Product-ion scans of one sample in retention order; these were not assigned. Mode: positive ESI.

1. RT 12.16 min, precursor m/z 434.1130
141.983	121
165.983	34
183.995	47
224.969	86
248.968	53
266.979	133
291.003	50
291.977	35
292.983	111
293.988	58
305.990	68
306.999	74
350.091	175
374.092	147
376.072	177
392.102	999
393.105	208
394.100	130

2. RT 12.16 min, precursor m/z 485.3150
81.074	47
91.058	15
118.081	15
119.152	16
120.091	20
133.100	60
137.057	26
144.843	17
163.047	16
205.041	22
216.177	16
230.090	19
270.130	17
293.000	19
311.108	16
321.022	16
355.206	35
371.249	17
429.966	31
441.013	29
441.331	276
442.341	44
443.339	92
444.340	60
445.332	16
447.336	16
468.135	21
485.315	999

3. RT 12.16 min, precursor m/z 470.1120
79.060	10
83.090	10
91.056	11
93.076	10
95.096	14
98.008	13
108.093	14
116.056	75
133.106	31
149.104	11
156.092	24
163.156	14
165.098	19
172.122	102
198.185	14
200.119	10
205.092	13
229.154	11
268.230	12
280.089	13
283.900	15
299.281	13
306.999	14
352.370	12
386.085	19
442.105	22
454.116	19
470.113	999

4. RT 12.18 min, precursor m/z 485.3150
81.076	35
91.062	42
105.074	61
109.069	31
120.087	47
135.051	31
139.070	36
142.082	34
163.110	42
170.981	58
172.081	34
187.157	77
265.178	35
271.164	61
279.084	35
292.987	45
293.195	45
309.229	40
310.180	34
335.218	41
399.166	129
412.190	36
441.005	46
441.323	395
442.329	293
443.339	78
443.356	64
485.311	999

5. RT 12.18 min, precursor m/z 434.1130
141.983	114
165.983	44
183.995	41
224.968	78
248.968	46
264.984	30
266.980	127
292.983	98
293.986	34
305.992	50
306.998	75
320.009	35
350.090	187
374.091	126
376.073	170
392.103	999
393.105	210
394.101	118

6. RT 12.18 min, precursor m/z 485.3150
79.056	56
91.058	43
103.094	55
117.073	53
131.093	48
133.101	47
136.046	63
138.032	61
144.103	42
175.161	50
195.086	50
204.077	47
211.116	59
215.010	43
218.941	156
221.127	56
236.966	66
270.127	186
334.012	47
345.223	66
355.968	53
379.747	75
384.949	55
434.863	45
441.323	527
442.324	100
443.345	82
485.317	999

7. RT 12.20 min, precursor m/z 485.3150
69.072	60
95.029	34
105.074	26
109.066	45
118.043	30
118.061	61
131.053	27
142.075	36
163.041	30
164.039	31
164.119	28
165.103	37
189.167	39
212.022	30
245.125	28
247.182	28
251.959	29
274.259	26
285.159	55
300.237	43
329.187	34
409.050	28
413.121	29
441.320	465
442.336	119
443.339	37
448.764	31
485.318	999

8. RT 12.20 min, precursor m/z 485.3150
67.058	63
95.086	41
98.110	38
117.080	41
130.079	54
133.109	38
135.048	38
141.986	38
147.115	40
155.996	55
175.047	41
187.150	38
215.236	40
218.203	40
234.140	71
252.084	38
267.144	40
325.187	66
335.012	40
336.881	60
348.034	52
378.093	40
389.253	40
416.851	73
441.322	348
442.329	210
443.348	133
485.320	999

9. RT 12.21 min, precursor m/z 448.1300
141.983	104
165.983	34
183.995	37
224.968	62
248.969	40
252.964	31
266.980	116
291.004	36
292.984	99
305.992	89
306.999	78
320.007	63
334.025	39
364.107	183
365.108	30
388.107	138
390.089	171
391.090	33
406.119	999
407.122	251
408.116	147

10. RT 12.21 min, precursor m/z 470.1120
57.071	29
59.998	12
77.011	10
85.104	9
88.081	22
95.090	8
116.060	50
119.090	10
128.056	8
163.080	8
165.098	29
170.116	9
172.121	88
173.123	15
189.130	16
191.045	13
249.171	10
270.089	9
305.985	13
316.142	10
322.325	8
325.916	16
326.979	12
343.907	10
354.336	10
428.022	20
452.102	15
470.112	999

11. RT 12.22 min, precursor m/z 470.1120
59.993	12
81.072	24
116.047	26
116.056	128
128.147	14
149.140	9
149.944	23
153.102	12
165.099	9
172.122	122
194.047	9
199.063	11
202.926	9
207.114	10
225.048	11
234.198	9
312.299	12
316.007	9
328.951	16
334.020	12
347.955	9
352.916	20
370.785	9
416.841	14
418.139	10
439.331	11
439.961	10
470.112	999

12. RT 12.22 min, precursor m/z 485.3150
85.043	50
91.058	52
93.069	52
93.075	68
105.074	50
142.030	54
142.075	120
143.087	52
152.026	54
161.148	79
164.050	52
167.096	57
180.115	93
199.071	79
240.252	61
244.178	54
254.961	61
279.096	114
290.221	68
347.198	79
348.175	66
371.260	52
398.831	66
441.324	50
442.330	154
463.229	54
467.393	61
485.317	999

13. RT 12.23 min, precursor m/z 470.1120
81.076	14
83.056	14
93.072	11
95.087	16
105.074	15
107.090	14
109.106	15
111.127	9
116.057	91
129.075	12
150.151	16
165.099	14
169.099	10
172.122	43
173.130	14
176.972	10
200.115	9
204.084	12
205.901	14
254.135	13
268.037	16
290.034	11
324.103	11
328.052	14
388.085	11
392.096	25
452.092	29
470.114	999

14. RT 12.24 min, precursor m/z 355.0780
69.074	90
73.050	571
77.009	135
81.068	301
85.050	112
88.026	162
97.050	199
99.067	117
113.083	217
129.074	92
131.098	85
178.970	132
222.949	209
224.942	117
250.972	897
250.997	95
252.959	614
252.991	87
253.954	184
254.942	167
267.009	999
268.012	189
269.004	406
269.990	162
274.109	85
278.713	115
294.031	92
310.276	97

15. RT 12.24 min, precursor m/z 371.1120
73.051	670
74.051	54
133.018	83
147.071	88
149.051	137
151.029	76
207.038	93
222.945	98
230.257	55
248.998	261
250.000	42
250.977	999
251.976	133
252.956	366
253.956	85
254.943	75
265.028	210
266.027	47
267.008	875
268.009	180
268.992	206
269.989	55
281.062	213
282.059	42
285.017	53

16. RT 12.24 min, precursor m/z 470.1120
88.081	20
95.088	19
97.108	10
101.966	6
104.985	7
105.074	6
111.085	11
116.058	57
127.079	7
132.057	7
165.098	21
172.123	29
173.123	10
183.115	13
190.067	16
210.236	6
236.081	8
247.961	7
303.911	6
306.995	7
315.172	6
391.282	8
396.078	6
396.229	9
428.081	7
428.120	8
443.196	14
470.115	999

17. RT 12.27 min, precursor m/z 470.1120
57.071	5
95.091	13
96.097	6
100.081	9
109.107	5
116.057	30
149.052	7
160.108	5
165.099	20
171.079	7
172.124	42
199.021	8
212.071	5
227.209	5
268.755	7
271.198	7
289.097	5
331.139	11
343.283	5
386.066	6
398.377	6
415.772	5
417.834	5
418.931	7
428.085	6
428.103	9
452.099	6
470.113	999

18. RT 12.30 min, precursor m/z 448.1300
141.983	121
183.995	40
224.968	68
248.968	49
266.980	138
291.004	31
292.984	109
293.990	41
305.993	85
306.999	84
320.008	63
334.023	46
364.107	190
365.110	34
388.108	152
390.090	178
391.091	33
406.119	999
407.122	264
408.117	167

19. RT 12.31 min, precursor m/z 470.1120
79.057	7
81.078	6
88.081	8
91.065	9
93.074	5
95.089	8
97.070	9
112.057	24
116.057	23
165.093	8
172.120	34
191.116	5
204.966	9
318.020	7
366.102	6
375.072	5
389.090	6
399.030	5
428.101	5
470.113	999

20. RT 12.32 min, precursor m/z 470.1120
81.079	6
83.092	12
88.080	12
97.066	7
111.096	5
116.060	30
172.120	35
216.136	6
225.070	7
238.001	8
267.138	6
293.994	18
317.103	10
391.072	14
412.062	6
416.848	6
419.099	5
429.104	11
457.248	6
458.132	8
470.112	999

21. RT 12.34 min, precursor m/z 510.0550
328.904	144
330.902	82
368.923	148
369.926	41
370.919	72
414.142	245
415.142	32
423.977	34
426.030	60
428.026	55
468.041	999
469.043	172
470.041	503
471.039	65
510.054	207

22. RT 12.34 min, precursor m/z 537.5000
81.073	224
83.090	137
85.105	85
95.088	270
109.108	178
264.281	409
282.290	133
328.901	156
330.905	88
368.931	88
370.911	143
381.930	139
400.131	441
401.132	96
409.957	82
411.968	104
412.011	98
413.022	86
414.019	125
454.025	999
455.023	232
456.027	751
457.025	88
496.024	500
497.042	122
497.291	87
498.037	146
499.031	123

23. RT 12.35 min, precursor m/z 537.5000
79.058	157
81.076	296
83.091	125
85.105	131
95.088	704
109.106	343
249.001	112
264.277	328
265.284	172
286.893	106
313.965	146
328.904	208
329.910	135
330.897	260
354.020	139
368.929	146
392.678	120
394.100	103
400.127	409
401.119	121
411.974	102
412.011	209
454.028	999
455.023	360
456.007	211
456.030	664
496.034	394
498.044	262

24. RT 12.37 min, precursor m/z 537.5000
71.091	148
81.072	386
82.078	94
92.061	89
93.073	89
95.090	437
109.105	362
252.280	159
264.275	681
265.282	108
281.048	119
282.284	102
284.041	103
297.912	105
328.906	157
329.904	127
368.907	163
370.880	123
370.917	126
400.126	472
412.017	94
425.993	93
454.025	999
455.025	271
456.025	959
496.029	188
497.051	119
498.034	393

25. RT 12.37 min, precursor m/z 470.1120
116.058	27
119.089	7
123.124	8
132.053	10
163.085	6
172.122	14
214.021	6
233.157	6
417.837	7
428.103	11
454.101	6
470.114	999

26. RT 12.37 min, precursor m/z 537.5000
67.059	133
81.075	207
83.085	88
85.105	71
95.090	391
109.103	271
123.119	135
264.275	553
265.285	118
282.280	148
328.901	159
351.895	105
368.915	103
370.920	90
400.125	270
401.126	69
408.122	77
409.112	70
413.014	95
414.007	102
454.024	999
455.029	153
456.020	513
457.020	98
458.016	82
492.075	75
496.032	355
498.029	140

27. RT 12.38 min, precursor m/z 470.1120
93.069	20
109.099	7
112.078	5
116.059	12
172.126	13
252.202	5
268.043	10
342.922	11
428.109	12
470.114	999

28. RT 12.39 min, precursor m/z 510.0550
245.920	43
326.913	37
328.901	172
330.900	45
368.922	175
369.925	41
370.920	89
381.927	46
383.927	38
411.973	51
414.141	223
415.145	57
423.970	50
426.029	77
428.026	30
468.041	999
469.044	197
470.039	550
471.043	59
510.053	221

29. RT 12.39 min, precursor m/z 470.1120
93.069	10
95.089	13
105.075	9
116.052	32
150.104	5
155.085	6
172.092	6
172.119	21
209.120	5
263.061	5
328.918	6
332.200	5
336.859	8
353.924	6
394.111	5
414.845	6
428.111	13
470.114	999

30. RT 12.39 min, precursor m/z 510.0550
245.918	40
328.904	189
330.901	87
368.920	173
370.921	106
381.933	53
397.960	30
409.959	32
414.141	253
415.145	33
423.982	36
426.027	57
468.043	999
469.043	195
470.040	540
471.040	48
510.052	196
